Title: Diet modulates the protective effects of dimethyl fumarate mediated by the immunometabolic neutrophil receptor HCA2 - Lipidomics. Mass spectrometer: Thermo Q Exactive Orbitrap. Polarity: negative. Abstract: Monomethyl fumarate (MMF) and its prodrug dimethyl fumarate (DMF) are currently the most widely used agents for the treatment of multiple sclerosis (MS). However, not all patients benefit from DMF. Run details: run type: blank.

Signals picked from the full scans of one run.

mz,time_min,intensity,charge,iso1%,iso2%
760.862,27.86,2.8e4,-,-,-
724.429,27.86,2.6e4,-,-,-
1138.928,27.86,2.6e4,-,-,-
889.601,27.86,2.3e4,-,-,-
1297.085,27.86,2.2e4,-,-,-
746.512,27.86,2.1e4,-,-,-
812.603,27.86,2.1e4,-,-,-
699.480,27.86,2.0e4,-,-,-
1185.962,27.86,1.9e4,-,-,-
1354.757,27.89,3.0e4,-,-,-
311.202,27.89,2.3e4,-,-,-
682.858,27.89,2.0e4,-,-,-
1390.211,27.89,1.9e4,-,-,-
1069.798,27.89,1.8e4,-,-,-
672.907,27.91,2.5e4,-,-,-
840.791,27.91,2.3e4,-,-,-
1098.865,27.91,2.3e4,1,74,-
1265.982,27.91,2.2e4,-,-,-
900.648,27.91,2.1e4,-,-,-
1044.754,27.93,2.1e4,-,-,-
1333.144,27.95,3.2e4,-,-,-
719.860,27.95,3.1e4,-,-,-
1192.757,27.95,2.9e4,-,-,-
848.865,27.95,2.8e4,-,-,-
836.887,27.95,2.3e4,-,-,-
604.919,27.95,2.3e4,-,-,-
716.461,27.95,2.2e4,-,-,-
690.414,27.95,2.2e4,-,-,-
799.869,27.97,5.3e4,-,-,-
917.633,27.97,2.0e4,-,-,-
1071.822,28.00,2.9e4,-,-,-
1260.741,28.00,2.6e4,-,-,-
1166.962,28.00,2.4e4,-,-,-
970.337,28.00,2.3e4,-,-,-
860.567,28.00,2.3e4,-,-,-
1138.784,28.00,2.3e4,-,-,-
735.460,28.00,1.9e4,-,-,-
895.341,28.00,1.9e4,-,-,-
1279.085,28.00,1.9e4,-,-,-
1194.995,28.02,3.2e4,-,-,-
707.429,28.02,3.1e4,-,-,-
919.811,28.02,2.9e4,-,-,-
821.841,28.02,2.6e4,-,-,-
818.553,28.02,2.4e4,-,-,-
740.894,28.02,2.4e4,-,-,-
834.364,28.02,2.3e4,-,-,-
691.451,28.02,2.2e4,-,-,-
774.542,28.02,1.9e4,-,-,-
1134.796,28.04,3.3e4,-,-,-
1124.766,28.04,2.9e4,-,-,-
1211.993,28.04,2.9e4,-,-,-
835.351,28.04,2.5e4,-,-,-
908.779,28.04,2.3e4,-,-,-
696.877,28.04,2.2e4,-,-,-
971.831,28.04,1.9e4,-,-,-
755.747,28.04,1.9e4,-,-,-
688.430,28.06,2.6e4,-,-,-
1394.723,28.06,2.3e4,-,-,-
845.588,28.06,1.8e4,-,-,-
1173.798,28.08,3.2e4,-,-,-
1032.810,28.08,3.2e4,-,-,-
903.844,28.08,2.6e4,-,-,-
1206.771,28.08,2.6e4,-,-,-
595.860,28.08,2.3e4,-,-,-
566.901,28.11,3.1e4,-,-,-
1202.784,28.11,2.9e4,-,-,-
823.735,28.11,2.3e4,-,-,-
906.068,28.11,1.9e4,-,-,-
987.068,28.13,2.2e4,-,-,-
581.871,28.13,2.2e4,-,-,-
1148.813,28.13,2.1e4,-,-,-
1267.053,28.15,2.2e4,-,-,-
896.837,28.17,2.2e4,-,-,-
1182.722,28.20,2.3e4,-,-,-
1061.794,28.20,2.1e4,-,-,-
1296.804,28.22,4.0e4,-,-,-
767.362,28.22,2.5e4,2,80,-
808.881,28.22,2.4e4,-,-,-
1432.779,28.22,2.4e4,-,-,-
1361.175,28.22,2.3e4,-,-,-
991.809,28.22,2.2e4,-,-,-
1098.866,28.22,2.2e4,-,-,-
434.893,28.22,2.0e4,-,-,-
970.340,28.24,3.0e4,-,-,-
1156.930,28.24,2.9e4,-,-,-
594.883,28.24,2.6e4,-,-,-
910.677,28.24,2.1e4,-,-,-
783.105,28.24,2.1e4,-,-,-
923.823,28.24,2.1e4,-,-,-
651.366,28.24,2.0e4,-,-,-
435.894,28.24,1.9e4,-,-,-
1173.798,28.27,2.5e4,-,-,-
1112.821,28.27,2.4e4,-,-,-
1334.143,28.27,2.3e4,-,-,-
729.476,28.27,2.2e4,-,-,-
452.151,28.27,2.2e4,-,-,-
1055.784,28.27,2.1e4,-,-,-
908.860,28.29,3.1e4,-,-,-
818.832,28.29,2.6e4,-,-,-
828.849,28.29,2.4e4,-,-,-
1005.825,28.29,1.8e4,-,-,-
1138.785,28.31,2.7e4,-,-,-
812.603,28.31,2.2e4,-,-,-
935.798,28.31,1.8e4,-,-,-
998.821,28.33,4.2e4,-,-,-
1044.834,28.33,3.8e4,-,-,-
1105.811,28.33,3.6e4,-,-,-
1030.819,28.33,3.3e4,-,-,-
1337.758,28.33,3.1e4,-,-,-
1364.792,28.33,3.0e4,-,-,-
1283.789,28.33,2.8e4,-,-,-
704.816,28.33,2.8e4,-,-,-
496.949,28.33,2.2e4,-,-,-
1069.797,28.33,1.9e4,-,-,-
568.840,28.33,1.9e4,-,-,-
634.117,28.33,1.8e4,-,-,-
595.860,28.33,1.8e4,-,-,-
634.889,28.35,3.1e4,-,-,-
702.876,28.35,2.9e4,-,-,-
964.824,28.35,2.4e4,-,-,-
647.861,28.35,2.1e4,-,-,-
566.901,28.35,2.1e4,-,-,-
672.860,28.35,2.0e4,-,-,-
851.823,28.35,1.9e4,-,-,-
1365.977,28.35,1.8e4,-,-,-
804.817,28.35,1.8e4,-,-,-
878.850,28.38,3.2e4,-,-,-
1394.719,28.38,3.0e4,-,-,-
639.858,28.38,2.4e4,-,-,-
1333.142,28.38,2.3e4,-,-,-
652.837,28.38,2.0e4,-,-,-
906.068,28.38,1.8e4,-,-,-
787.846,28.40,3.0e4,-,-,-
916.853,28.40,2.7e4,-,-,-
1408.735,28.40,2.5e4,-,-,-
1554.737,28.42,2.7e4,-,-,-
987.067,28.42,2.4e4,-,-,-
834.909,28.42,2.1e4,-,-,-
380.921,28.44,2.4e4,-,-,-
379.156,28.44,1.9e4,-,-,-
750.462,28.47,2.9e4,-,-,-
742.874,28.47,2.6e4,-,-,-
1032.812,28.47,1.9e4,-,-,-
702.105,28.47,1.9e4,-,-,-
759.368,28.47,1.7e4,-,-,-
1022.798,28.49,2.8e4,-,-,-
895.337,28.49,2.0e4,-,-,-
668.842,28.49,1.9e4,-,-,-
757.544,28.51,1.9e4,-,-,-
760.779,28.53,2.3e4,-,-,-
553.840,28.53,2.2e4,-,-,-
1212.993,28.53,2.2e4,-,-,-
673.449,28.53,2.1e4,-,-,-
1462.711,28.53,1.8e4,-,-,-
1014.824,28.55,3.3e4,-,-,-
900.648,28.55,3.1e4,-,-,-
1082.810,28.55,2.7e4,-,-,-
808.881,28.55,2.6e4,-,-,-
966.739,28.55,2.2e4,-,-,-
823.735,28.55,1.8e4,-,-,-
793.839,28.58,3.4e4,-,-,-
692.792,28.58,3.1e4,-,-,-
1163.804,28.58,2.6e4,-,-,-
473.091,28.58,2.4e4,-,-,-
1060.760,28.58,2.2e4,-,-,-
569.854,28.58,2.0e4,-,-,-
452.151,28.58,2.0e4,-,-,-
1268.055,28.58,2.0e4,-,-,-
712.890,28.58,1.9e4,-,-,-
755.747,28.58,1.9e4,-,-,-
1241.786,28.60,2.5e4,-,-,-
673.744,28.60,2.0e4,-,-,-
883.648,28.60,1.8e4,-,-,-
888.598,28.63,4.5e4,-,-,-
1070.794,28.63,3.7e4,-,-,-
1184.961,28.63,3.0e4,-,-,-
1250.711,28.63,3.0e4,-,-,-
861.827,28.63,2.6e4,-,-,-
855.835,28.63,2.3e4,-,-,-
729.476,28.63,2.1e4,-,-,-
651.366,28.63,2.1e4,-,-,-
970.826,28.65,2.6e4,-,-,-
1389.205,28.65,2.4e4,-,-,-
787.847,28.67,3.6e4,-,-,-
1622.723,28.67,2.1e4,-,-,-
954.807,28.67,2.0e4,-,-,-
1335.146,28.67,1.9e4,-,-,-
639.858,28.67,1.8e4,-,-,-
1283.787,28.69,2.9e4,-,-,-
1364.793,28.69,2.7e4,-,-,-
1173.800,28.69,2.6e4,-,-,-
987.068,28.69,2.5e4,-,-,-
1337.756,28.69,2.5e4,-,-,-
716.461,28.69,2.4e4,-,-,-
740.848,28.69,2.3e4,-,-,-
647.861,28.69,1.8e4,-,-,-
1554.736,28.71,2.8e4,-,-,-
772.804,28.71,2.4e4,-,-,-
1422.750,28.71,2.4e4,-,-,-
1260.741,28.71,2.4e4,-,-,-
997.322,28.71,2.0e4,-,-,-
740.894,28.71,2.0e4,-,-,-
964.824,28.73,2.7e4,-,-,-
1138.782,28.73,2.7e4,-,-,-
924.787,28.73,2.0e4,-,-,-
453.905,28.73,1.8e4,-,-,-
566.901,28.76,3.1e4,-,-,-
595.423,28.76,2.4e4,-,-,-
1265.982,28.76,2.2e4,-,-,-
770.862,28.76,2.1e4,-,-,-
1112.821,28.78,2.3e4,-,-,-
925.821,28.78,2.0e4,-,-,-
1166.792,28.78,1.9e4,-,-,-
704.816,28.80,2.8e4,-,-,-
663.847,28.80,2.4e4,-,-,-
774.542,28.80,2.0e4,-,-,-
696.878,28.80,1.9e4,-,-,-
1030.818,28.82,3.4e4,-,-,-
1127.899,28.82,2.8e4,-,-,-
1270.769,28.82,2.2e4,-,-,-
895.341,28.82,2.1e4,-,-,-
886.820,28.82,1.9e4,-,-,-
1340.747,28.85,3.1e4,-,-,-
1008.782,28.85,2.3e4,-,-,-
799.823,28.85,2.0e4,-,-,-
750.845,28.85,2.0e4,-,-,-
838.080,28.85,1.8e4,-,-,-
1473.732,28.87,1.9e4,-,-,-
393.172,28.89,2.1e4,-,-,-
662.382,28.91,2.0e4,-,-,-
1032.812,28.93,3.2e4,-,-,-
818.553,28.93,2.6e4,-,-,-
1299.774,28.93,2.4e4,-,-,-
845.588,28.93,2.4e4,-,-,-
836.887,28.93,2.1e4,-,-,-
1285.766,28.93,2.0e4,-,-,-
753.853,28.96,2.7e4,-,-,-
976.764,28.96,2.4e4,-,-,-
672.907,28.96,2.4e4,-,-,-
604.918,28.96,2.1e4,-,-,-
889.601,28.96,2.0e4,-,-,-
740.894,28.96,2.0e4,-,-,-
896.836,28.96,1.9e4,-,-,-
834.908,28.96,1.9e4,-,-,-
1175.791,28.98,2.8e4,-,-,-
1334.146,28.98,2.6e4,-,-,-
783.836,28.98,2.6e4,-,-,-
1095.816,28.98,2.4e4,-,-,-
674.886,28.98,2.4e4,-,-,-
699.480,28.98,2.2e4,-,-,-
840.791,28.98,2.2e4,-,-,-
780.878,28.98,2.1e4,-,-,-
695.402,29.00,2.1e4,-,-,-
827.351,29.00,2.0e4,-,-,-
919.809,29.00,1.9e4,-,-,-
646.940,29.00,1.9e4,-,-,-
1241.785,29.00,1.9e4,-,-,-
904.876,29.00,1.9e4,-,-,-
868.356,29.00,1.8e4,-,-,-
1137.788,29.02,2.1e4,-,-,-
452.150,29.02,2.1e4,-,-,-
1351.768,29.02,2.0e4,-,-,-
731.835,29.02,1.9e4,-,-,-
690.413,29.05,2.7e4,-,-,-
987.797,29.05,2.2e4,-,-,-
759.366,29.05,2.0e4,-,-,-
966.738,29.05,1.9e4,-,-,-
917.632,29.05,1.7e4,-,-,-
992.774,29.07,2.4e4,-,-,-
651.366,29.07,2.4e4,-,-,-
439.102,29.07,2.0e4,-,-,-
1110.897,29.07,1.8e4,-,-,-
1098.805,29.09,2.7e4,-,-,-
673.744,29.09,1.9e4,-,-,-
1124.766,29.09,1.9e4,-,-,-
883.649,29.09,1.8e4,-,-,-
778.494,29.09,1.8e4,-,-,-
1027.831,29.11,4.2e4,-,-,-
1134.794,29.11,3.1e4,-,-,-
760.779,29.11,3.0e4,-,-,-
1265.982,29.11,2.5e4,-,-,-
581.871,29.11,2.5e4,-,-,-
1218.784,29.11,2.3e4,-,-,-
1365.975,29.11,2.3e4,-,-,-
812.603,29.11,2.2e4,-,-,-
1286.771,29.11,2.1e4,-,-,-
435.894,29.11,2.0e4,-,-,-
702.877,29.13,3.1e4,-,-,-
380.921,29.16,1.9e4,-,-,-
766.920,29.16,1.8e4,-,-,-
1106.800,29.16,1.7e4,-,-,-
987.067,29.18,2.4e4,-,-,-
566.901,29.20,3.0e4,-,-,-
770.863,29.20,2.0e4,-,-,-
453.904,29.20,1.7e4,-,-,-
1114.734,29.22,2.9e4,-,-,-
928.679,29.22,1.8e4,-,-,-
1150.797,29.24,2.8e4,-,-,-
715.848,29.24,2.5e4,-,-,-
594.882,29.24,2.2e4,-,-,-
1270.766,29.24,1.9e4,-,-,-
918.891,29.27,2.7e4,-,-,-
1206.770,29.27,2.5e4,-,-,-
752.460,29.27,2.2e4,-,-,-
1473.737,29.27,2.1e4,-,-,-
855.617,29.27,2.1e4,-,-,-
1044.753,29.27,2.1e4,-,-,-
986.878,29.27,1.8e4,-,-,-
519.149,29.27,1.8e4,-,-,-
1337.755,29.29,3.1e4,-,-,-
704.897,29.29,2.7e4,-,-,-
1059.798,29.29,2.5e4,-,-,-
1417.239,29.29,2.0e4,-,-,-
672.860,29.29,1.8e4,-,-,-
998.822,29.32,3.5e4,-,-,-
1333.143,29.32,2.6e4,-,-,-
848.865,29.32,2.4e4,-,-,-
636.828,29.32,2.3e4,-,-,-
760.861,29.32,2.0e4,-,-,-
1004.332,29.34,2.9e4,-,-,-
919.812,29.34,2.8e4,-,-,-
1182.721,29.34,2.7e4,-,-,-
1112.821,29.34,2.6e4,-,-,-
1351.773,29.34,2.4e4,-,-,-
393.172,29.34,2.4e4,-,-,-
1060.762,29.34,2.0e4,-,-,-
1405.746,29.36,3.0e4,-,-,-
647.861,29.36,2.1e4,-,-,-
1133.294,29.36,2.0e4,-,-,-
718.445,29.36,2.0e4,-,-,-
1099.304,29.36,1.9e4,-,-,-
719.861,29.38,2.3e4,-,-,-
753.854,29.38,1.8e4,-,-,-
604.873,29.40,1.8e4,-,-,-
1095.818,29.47,2.5e4,-,-,-
1299.778,29.47,2.5e4,-,-,-
453.904,29.47,2.2e4,-,-,-
900.840,29.47,2.0e4,-,-,-
763.491,29.47,1.9e4,-,-,-
793.839,29.49,3.3e4,-,-,-
861.827,29.49,2.7e4,-,-,-
692.792,29.49,2.6e4,-,-,-
688.741,29.49,2.5e4,-,-,-
818.553,29.49,2.5e4,-,-,-
483.797,29.49,2.4e4,-,-,-
469.781,29.49,2.4e4,-,-,-
479.802,29.49,2.3e4,-,-,-
1128.899,29.49,2.3e4,-,-,-
691.452,29.49,2.3e4,-,-,-
669.368,29.49,2.2e4,-,-,-
684.747,29.49,2.2e4,-,-,-
1351.775,29.49,2.1e4,-,-,-
673.744,29.49,2.1e4,-,-,-
569.854,29.49,2.0e4,-,-,-
380.885,29.49,1.9e4,-,-,-
856.800,29.49,1.9e4,-,-,-
435.894,29.49,1.8e4,-,-,-
1119.766,29.49,1.8e4,-,-,-
599.881,29.49,1.8e4,-,-,-
823.735,29.51,2.8e4,-,-,-
828.850,29.51,2.3e4,-,-,-
845.588,29.51,2.1e4,-,-,-
755.748,29.51,1.9e4,-,-,-
430.067,29.51,1.9e4,-,-,-
772.803,29.54,2.1e4,-,-,-
439.888,29.54,2.1e4,-,-,-
297.153,29.58,2.6e4,-,-,-
1032.812,29.58,2.5e4,-,-,-
987.798,29.58,2.3e4,-,-,-
735.460,29.58,2.1e4,-,-,-
1241.785,29.60,2.2e4,-,-,-
744.493,29.60,1.9e4,-,-,-
1184.961,29.60,1.9e4,-,-,-
1202.778,29.60,1.8e4,-,-,-
1418.236,29.60,1.8e4,-,-,-
1011.845,29.63,4.0e4,-,-,-
900.648,29.63,2.9e4,-,-,-
719.860,29.63,2.6e4,-,-,-
1044.835,29.63,2.4e4,-,-,-
1462.704,29.63,2.4e4,-,-,-
821.841,29.63,2.3e4,-,-,-
889.602,29.63,2.1e4,-,-,-
1212.992,29.63,1.9e4,-,-,-
970.827,29.65,3.0e4,-,-,-
1326.732,29.65,2.8e4,-,-,-
716.462,29.65,2.7e4,-,-,-
757.543,29.65,2.7e4,-,-,-
1283.787,29.65,2.5e4,-,-,-
439.102,29.65,2.3e4,-,-,-
1208.294,29.65,2.1e4,-,-,-
855.835,29.65,2.1e4,-,-,-
785.575,29.65,1.9e4,-,-,-
774.543,29.65,1.8e4,-,-,-
964.824,29.68,3.0e4,-,-,-
651.366,29.68,2.6e4,-,-,-
604.919,29.68,2.3e4,-,-,-
1432.779,29.68,2.2e4,-,-,-
1038.323,29.68,2.2e4,2,110,-
1473.726,29.68,2.1e4,-,-,-
742.874,29.68,2.0e4,-,-,-
